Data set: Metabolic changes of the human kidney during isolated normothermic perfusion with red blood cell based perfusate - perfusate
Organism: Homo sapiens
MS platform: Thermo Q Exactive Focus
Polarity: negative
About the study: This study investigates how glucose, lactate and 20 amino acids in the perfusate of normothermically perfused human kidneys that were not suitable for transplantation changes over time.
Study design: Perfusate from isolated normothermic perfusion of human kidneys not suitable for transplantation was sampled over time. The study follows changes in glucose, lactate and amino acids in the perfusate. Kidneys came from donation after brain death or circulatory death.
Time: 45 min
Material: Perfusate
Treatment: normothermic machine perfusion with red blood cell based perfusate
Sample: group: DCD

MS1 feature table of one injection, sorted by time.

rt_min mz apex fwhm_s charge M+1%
5.51 204.048 1.4e5 36 - -
5.51 103.004 3.3e4 7 - -
5.51 287.990 8.1e4 36 - -
5.51 387.004 3.7e4 25 - -
5.51 212.008 3.2e4 7 - -
5.52 231.049 4.3e4 21 - -
5.52 180.060 2.7e5 38 - -
5.52 925.706 6.8e4 36 - -
5.52 135.031 6.5e4 8 - -
5.52 187.100 3.7e4 5 - -
5.53 188.950 1.9e5 48 - -
5.53 189.046 3.1e5 37 - -
5.53 221.012 1.0e5 30 - -
5.53 313.052 9.0e4 42 - -
5.53 192.998 5.5e4 38 - -
5.54 151.061 1.2e5 63 - -
5.55 193.062 4.4e4 29 - -
5.55 146.025 6.1e4 252 - -
5.56 267.233 3.7e4 4 - -
5.57 89.048 1.6e5 3 - -
5.57 243.968 9.3e4 34 - -
5.57 89.006 5.9e4 5 - -
5.57 181.060 5.4e4 2 - -
5.57 172.031 7.2e4 41 - -
5.57 114.024 7.1e4 25 - -
5.57 71.014 6.7e4 5 - -
5.57 392.960 4.9e4 31 - -
5.57 151.042 4.4e4 5 - -
5.60 249.079 3.2e4 21 - -
5.60 169.834 1.6e5 143 - -
5.60 171.832 8.1e4 59 - -
5.60 205.053 6.9e4 31 - -
5.60 141.924 4.3e4 29 - -
5.60 285.271 3.3e4 9 - -
5.61 118.005 5.6e4 60 - -
5.61 201.123 9.9e4 229 - -
5.61 162.982 6.6e4 242 - -
5.61 134.031 4.5e4 40 - -
5.61 204.965 3.3e4 11 - -
5.61 118.927 3.2e4 3 - -
5.63 135.027 1.5e5 40 - -
5.63 187.111 6.6e4 11 - -
5.63 189.049 6.5e4 3 - -
5.63 174.038 3.5e4 8 - -
5.64 145.051 9.2e4 65 - -
5.64 89.006 6.6e4 4 - -
5.64 164.091 5.5e4 248 - -
5.64 248.080 3.2e4 17 - -
5.64 89.043 4.8e4 6 - -
5.65 170.082 3.0e5 49 - -
5.65 167.837 1.5e5 118 - -
5.65 186.974 6.0e4 6 - -
5.65 186.923 5.3e4 37 - -
5.65 162.957 3.5e4 38 - -
5.65 161.072 5.3e4 98 - -
5.66 105.019 4.9e4 8 - -
5.67 187.097 3.8e4 20 - -
5.67 152.035 8.2e4 6 - -
5.69 174.041 6.1e4 49 - -
5.70 499.120 4.6e4 11 - -
5.71 186.975 6.0e4 8 - -
5.71 179.034 4.7e4 45 - -
5.71 135.031 7.3e4 79 - -
5.71 132.035 5.4e4 63 - -
5.72 148.096 1.1e5 267 - -
5.72 71.014 4.5e4 9 - -
5.73 187.002 4.9e4 54 - -
5.73 89.007 6.7e4 2 - -
5.73 237.005 5.6e4 56 - -
5.74 89.047 2.5e5 1 - -
5.75 242.221 3.6e4 7 - -
5.77 89.047 2.8e5 4 - -
5.77 152.035 8.8e4 131 - -
5.77 228.045 3.3e4 30 - -
5.77 118.927 3.2e4 11 - -
5.77 129.092 8.5e4 241 - -
5.77 89.006 4.7e4 4 - -
5.78 175.124 7.9e4 263 - -
5.82 89.003 1.4e5 2 - -
5.82 89.047 2.4e5 1 - -
5.83 89.007 4.2e4 4 - -
5.83 349.074 1.7e5 218 - -
5.84 129.017 1.0e5 122 - -
5.85 89.047 2.3e5 2 - -
5.87 89.003 1.5e5 2 - -
5.87 151.042 5.3e4 22 - -
5.87 186.975 3.9e4 5 - -
5.88 89.002 2.1e5 5 - -
5.90 333.131 3.5e4 60 - -
5.90 160.954 9.1e4 283 - -
5.90 139.017 3.2e4 136 - -
5.91 89.006 3.6e4 4 - -
5.92 194.093 6.2e4 218 - -
5.93 347.047 3.3e4 22 - -
5.94 133.031 1.7e5 112 - -
5.96 192.078 4.7e4 119 - -
5.97 89.047 2.2e5 10 - -
5.99 89.001 1.5e5 2 - -
6.00 182.028 1.8e5 36 1 11
6.00 89.002 1.6e5 3 - -
6.03 374.066 2.2e5 34 1 17
6.03 221.104 1.9e5 290 - -
6.03 157.012 9.3e4 128 - -
6.04 89.002 1.2e5 2 - -
6.04 142.051 4.2e4 37 - -
6.04 228.205 3.9e4 103 - -
6.04 89.047 1.5e5 3 - -
6.04 151.042 4.1e4 9 - -
6.06 115.021 1.9e5 45 - -
6.06 330.919 3.3e4 12 - -
6.07 241.031 3.6e4 41 - -
6.08 312.074 6.6e4 36 - -
6.10 89.046 1.3e5 3 - -
6.12 89.048 1.2e5 4 - -
6.15 89.047 1.4e5 8 - -
6.16 151.043 4.1e4 28 - -
6.16 89.046 6.3e4 4 - -
6.21 89.001 1.2e5 3 - -
6.24 155.874 4.8e4 93 - -
6.26 89.047 1.0e5 2 - -
6.27 89.002 1.2e5 2 - -
6.28 89.047 1.2e5 3 - -
6.30 89.001 1.2e5 3 - -
6.31 132.012 8.0e4 47 - -
6.36 89.002 1.1e5 2 - -
6.40 135.093 6.6e4 259 - -
6.40 125.900 3.3e4 8 - -
6.41 145.062 3.3e4 36 - -
6.41 171.947 3.8e4 73 - -
6.41 327.103 3.4e4 25 - -
6.44 326.099 2.2e5 38 - -
6.44 89.002 1.0e5 2 - -
6.50 89.047 9.2e4 7 - -
6.50 348.082 3.2e4 28 - -
6.53 248.080 5.0e4 3 - -
6.54 299.080 4.0e4 35 - -
6.55 125.900 3.2e4 3 - -
6.57 193.072 4.6e4 43 - -
6.58 363.029 3.5e4 29 - -
6.62 238.913 3.9e4 72 - -
6.62 215.054 3.5e4 31 - -
6.63 89.002 8.1e4 10 - -
6.68 143.035 6.0e4 46 - -
6.72 89.047 7.5e4 19 - -
6.72 202.061 3.6e4 47 - -
6.74 104.043 1.2e5 39 - -
6.74 200.061 9.0e4 41 - -
6.75 185.043 5.0e4 36 - -
6.78 96.986 9.1e4 240 - -
6.79 245.895 1.3e5 148 - -
6.79 134.080 3.7e4 104 - -
6.80 143.035 6.3e4 6 - -
6.90 147.005 4.4e4 114 - -
6.92 89.048 5.0e4 4 - -
6.99 176.984 4.0e4 80 - -
6.99 89.048 3.3e4 3 - -
7.07 89.002 4.6e4 18 - -
7.09 161.936 4.4e4 128 - -
7.22 554.347 6.4e4 32 - -
7.22 167.837 8.4e4 39 - -
7.23 89.047 3.7e4 7 - -
7.27 382.955 4.2e4 33 - -
7.29 89.002 3.7e4 12 - -
7.31 278.077 5.2e4 37 - -
7.37 83.033 5.9e4 217 - -
7.39 282.098 4.6e4 32 - -
7.40 165.837 1.1e5 50 - -
7.40 140.986 8.1e4 107 - -
7.40 151.023 3.4e4 59 - -
7.41 105.017 9.3e4 82 - -
7.42 120.035 1.4e5 248 - -
7.42 276.077 1.2e5 36 - -
7.42 163.840 1.2e5 51 - -
7.42 284.118 4.1e4 29 - -
7.45 283.094 1.5e5 36 - -
7.45 195.049 5.3e4 24 - -
7.45 304.977 3.9e4 35 - -
7.46 297.080 3.4e4 29 - -
7.52 143.991 3.9e4 85 - -
7.54 373.062 4.3e4 37 - -
7.54 107.016 3.9e4 65 - -
7.60 282.033 4.2e4 43 - -
7.62 319.006 4.7e4 28 - -
7.62 289.050 5.6e4 33 - -
7.62 244.057 3.8e4 14 - -
7.63 285.002 2.4e5 45 - -
7.63 332.084 1.0e5 72 - -
7.63 286.025 4.9e4 45 - -
7.63 463.094 3.4e4 28 - -
7.64 190.859 6.8e4 125 - -
7.64 346.025 5.4e4 37 - -
7.64 105.019 6.5e4 90 - -
7.65 127.001 2.2e5 82 - -
7.65 105.989 3.5e4 98 - -
7.67 153.017 5.2e4 48 - -
7.67 218.043 4.2e4 35 - -
7.68 283.030 1.5e5 47 - -
7.70 116.972 4.5e4 97 - -
7.70 232.106 3.3e4 31 - -
7.70 104.021 4.6e4 68 - -
7.72 366.163 4.7e4 24 - -
7.72 230.997 3.8e4 17 - -
7.72 368.109 6.3e4 19 - -
7.72 379.146 6.3e4 19 - -
7.72 263.104 5.2e4 13 - -
7.72 247.068 4.9e4 26 - -
7.72 192.856 4.4e4 91 - -
7.73 216.981 2.5e5 23 - -
7.73 372.129 8.4e4 21 - -
7.74 218.033 1.1e5 36 - -
7.74 214.047 4.4e4 108 - -
7.74 119.000 3.4e4 21 - -
7.74 71.014 1.7e5 24 - -
7.75 224.074 1.1e5 41 - -
7.75 366.109 1.1e5 25 - -
7.75 360.123 4.5e4 29 - -
7.75 154.062 4.4e4 52 - -
7.75 371.159 3.9e4 18 - -
7.75 138.988 3.6e4 88 - -
7.76 365.140 2.0e5 33 - -
7.76 231.082 1.3e5 40 - -
7.76 287.082 3.9e4 26 - -
7.76 276.987 3.8e4 40 - -
7.77 151.026 7.0e4 153 - -
7.77 125.900 3.6e4 5 - -
7.77 105.038 1.4e5 60 - -
7.77 261.059 4.9e4 36 - -
7.78 327.100 3.8e4 36 - -
7.78 359.119 2.6e5 33 - -
7.79 264.072 1.4e5 33 1 11
7.79 321.080 9.8e4 45 - -
7.79 270.092 7.6e4 37 - -
7.79 144.038 3.2e4 44 - -
7.81 71.014 1.8e5 7 - -
7.81 74.024 9.5e4 47 - -
7.82 149.055 1.6e5 57 - -
7.82 205.052 6.4e4 61 - -
7.83 119.069 3.8e4 30 - -
7.84 136.052 5.2e4 50 - -
7.84 375.167 3.4e4 7 - -
7.87 167.066 2.9e5 56 - -
7.87 275.108 1.1e5 86 - -
7.88 249.095 2.4e5 33 - -
7.88 119.001 3.3e4 6 - -
7.89 184.073 1.2e5 55 - -
7.90 244.094 7.3e4 32 - -
7.90 125.900 3.5e4 4 - -
7.92 118.041 2.1e5 57 - -
7.92 131.035 1.4e5 57 - -
7.92 187.080 4.2e4 53 - -
7.93 156.912 5.5e4 92 - -
7.93 374.145 1.5e5 38 - -
7.93 283.068 4.5e4 13 - -
7.94 123.048 1.7e5 53 - -
7.94 149.045 1.2e5 55 - -
7.94 185.093 7.3e4 54 - -
7.95 376.145 4.5e4 22 - -
7.95 376.164 1.5e5 31 1 19
7.95 159.939 1.3e5 137 - -
7.95 125.900 4.8e4 4 - -
7.96 344.135 5.9e4 18 - -
7.99 71.014 1.7e5 1 - -
7.99 181.136 6.3e4 12 - -
7.99 286.048 3.4e4 17 - -
8.01 284.049 1.6e5 63 - -
8.01 124.066 6.8e4 53 - -
8.01 181.008 6.7e4 7 - -
8.01 287.082 4.5e4 12 - -
8.01 125.024 4.4e4 62 - -
8.01 167.083 4.1e4 59 - -
8.02 181.136 7.8e4 2 - -
8.03 71.014 1.7e5 4 - -
8.03 85.029 6.3e4 78 - -
8.03 90.019 3.2e4 52 - -
8.05 117.056 4.9e4 32 - -
8.05 125.900 5.2e4 6 - -
8.05 251.999 3.9e4 11 - -
8.06 166.013 9.5e4 15 - -
8.06 286.048 3.6e4 28 - -
8.07 165.005 2.5e5 18 1 6
8.08 182.067 6.5e4 30 - -
8.08 246.101 4.2e4 36 - -
8.09 125.900 5.6e4 2 - -
8.09 147.066 1.8e5 21 - -
8.10 281.099 3.9e4 10 - -
8.11 218.103 2.0e5 12 1 11
8.11 71.014 1.7e5 3 - -
8.11 229.144 8.4e4 10 - -
8.11 347.084 4.3e4 8 - -
8.11 335.049 2.8e5 10 - -
8.11 367.155 8.1e4 30 - -
8.11 125.900 6.4e4 2 - -
8.11 249.024 4.6e4 11 - -
8.11 149.097 4.4e4 17 - -
8.12 280.093 6.1e4 25 - -
8.12 278.093 1.4e5 41 - -
8.12 266.946 7.4e4 12 - -
8.13 361.135 1.9e5 33 - -
8.13 238.080 1.0e5 21 - -
8.13 147.946 4.8e4 28 - -
8.13 336.053 3.8e4 8 - -
8.13 245.114 3.2e4 27 - -
8.14 230.017 1.4e5 14 - -
8.14 168.018 8.0e4 12 - -
8.14 270.064 4.3e4 31 - -
8.14 168.024 2.9e5 13 1 17
8.15 182.032 2.4e5 15 1 10
8.15 349.100 2.3e5 14 - -
8.15 257.088 4.5e4 12 - -
8.15 345.078 3.4e4 12 - -
8.15 127.897 3.3e4 14 - -
8.16 123.902 1.7e5 58 - -
8.16 71.014 1.7e5 2 - -
8.16 181.006 1.0e5 2 - -
8.16 118.927 4.5e4 46 - -
8.17 299.007 1.2e5 36 - -
8.17 539.165 4.0e4 12 - -
8.18 181.008 9.5e4 2 - -
8.18 125.900 6.2e4 4 - -
8.18 181.139 1.0e5 5 - -
8.18 239.031 4.5e4 51 - -
8.18 119.069 4.1e4 4 - -
8.19 220.049 2.5e5 44 - -
8.19 207.068 1.8e5 38 - -
8.19 75.009 1.1e5 25 - -
8.19 206.072 5.4e4 29 - -
8.19 267.091 4.8e4 27 - -
8.19 305.997 3.2e4 41 - -
8.21 152.996 7.7e4 12 - -
8.21 125.900 6.8e4 4 - -
8.21 364.154 5.7e4 18 - -
8.22 171.041 1.0e5 14 - -
8.22 119.000 4.0e4 12 - -
8.22 335.075 3.7e4 10 - -
8.22 323.096 1.4e5 32 - -
8.23 203.054 2.5e5 34 - -
8.23 263.075 2.0e5 36 1 12
8.23 138.860 5.0e4 89 - -
8.23 243.046 3.4e4 20 - -
8.23 362.138 3.2e4 27 - -
8.24 246.071 1.6e5 29 - -
8.24 450.147 3.5e4 24 - -
8.24 468.158 7.1e4 27 - -
8.24 476.144 3.3e4 35 - -
8.25 160.061 7.4e4 18 - -
8.25 385.133 4.2e4 14 - -
8.26 181.138 1.2e5 6 - -
8.26 209.064 3.6e4 21 - -
8.26 229.119 1.9e5 11 1 12
8.26 399.127 5.4e4 28 - -
8.26 228.081 4.6e4 13 - -
8.26 249.062 3.4e4 9 - -
8.27 328.125 2.6e5 9 - -
8.27 137.036 8.8e4 117 - -
8.27 116.035 7.1e4 11 - -
8.27 432.136 6.6e4 27 - -
8.28 184.079 3.9e4 27 - -
8.29 185.994 3.7e4 6 - -
8.29 115.004 3.6e4 28 - -
8.29 210.038 1.3e5 7 - -
8.29 332.096 4.6e4 7 - -
8.29 329.128 3.3e4 10 - -
8.30 279.060 4.0e4 5 - -
8.31 227.961 2.2e5 8 - -
8.31 71.014 1.2e5 4 - -
8.31 306.993 1.2e5 45 1 15
8.31 231.082 7.2e4 19 - -
8.31 561.202 6.7e4 24 1 28
8.31 292.115 3.9e4 11 - -
8.32 314.119 1.3e5 6 - -
8.32 415.121 1.1e5 8 - -
8.32 375.059 5.6e4 40 - -
8.32 315.143 3.7e4 7 - -
8.32 181.005 9.0e4 7 - -
8.32 213.013 4.5e4 9 - -
8.33 129.032 3.2e4 9 - -
8.34 181.136 9.9e4 4 - -
8.34 150.017 3.2e4 7 - -
8.34 119.069 4.0e4 21 - -
8.35 346.150 1.5e5 30 - -
8.35 310.150 5.4e4 24 - -
8.36 312.166 1.3e5 28 - -
8.37 71.014 1.0e5 3 - -
8.38 215.129 6.4e4 10 - -
8.38 560.206 3.6e4 22 - -
8.39 347.154 3.2e4 10 - -
8.39 165.075 2.2e5 18 - -
8.39 147.045 4.0e4 13 - -
8.41 127.076 7.9e4 9 - -
8.42 71.014 8.3e4 1 - -
8.42 281.998 5.4e4 26 - -
8.42 348.070 3.7e4 8 - -
8.43 508.168 6.7e4 6 1 25
8.44 141.067 1.6e5 22 1 10
8.44 119.000 3.7e4 6 - -
8.45 267.060 6.4e4 6 - -
8.45 125.900 5.5e4 18 - -
8.45 365.120 8.7e4 8 - -
8.48 286.048 4.1e4 16 - -
8.48 397.133 3.2e4 20 - -
